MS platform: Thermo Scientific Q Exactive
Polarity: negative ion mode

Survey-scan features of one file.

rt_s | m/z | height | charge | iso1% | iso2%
191 | 252.045 | 8.8e4 | - | - | -
191 | 173.829 | 7.5e4 | - | - | -
191 | 157.863 | 6.2e4 | - | - | -
191 | 111.009 | 6.0e4 | - | - | -
191 | 203.799 | 4.8e4 | - | - | -
192 | 179.038 | 3.5e5 | - | - | -
192 | 193.815 | 3.1e5 | - | - | -
192 | 236.005 | 1.7e5 | - | - | -
192 | 150.887 | 1.2e5 | - | - | -
192 | 126.904 | 7.0e4 | - | - | -
192 | 128.901 | 5.5e4 | - | - | -
192 | 296.029 | 5.2e4 | - | - | -
192 | 303.013 | 4.4e4 | - | - | -
192 | 250.048 | 1.3e5 | - | - | -
192 | 198.907 | 6.5e4 | - | - | -
193 | 187.861 | 4.6e5 | - | - | -
193 | 121.944 | 3.4e5 | - | - | -
193 | 154.869 | 6.7e4 | - | - | -
193 | 200.805 | 6.7e4 | - | - | -
193 | 179.903 | 6.1e4 | - | - | -
193 | 197.718 | 4.2e4 | - | - | -
193 | 189.858 | 2.8e5 | 1 | 19 | -
193 | 166.016 | 1.2e5 | - | - | -
193 | 141.868 | 8.3e4 | - | - | -
193 | 179.842 | 4.4e4 | - | - | -
194 | 201.025 | 1.5e5 | - | - | -
194 | 314.946 | 1.2e5 | - | - | -
194 | 141.071 | 1.0e5 | - | - | -
194 | 166.051 | 8.7e4 | - | - | -
194 | 277.067 | 8.3e4 | - | - | -
194 | 161.876 | 7.0e4 | - | - | -
194 | 105.954 | 6.8e4 | - | - | -
194 | 227.015 | 6.1e4 | - | - | -
194 | 312.908 | 5.7e4 | - | - | -
195 | 177.905 | 1.1e5 | - | - | -
195 | 177.845 | 4.4e4 | - | - | -
195 | 105.960 | 4.3e4 | - | - | -
195 | 232.975 | 4.2e4 | - | - | -
195 | 116.051 | 1.4e5 | - | - | -
195 | 126.936 | 4.8e4 | - | - | -
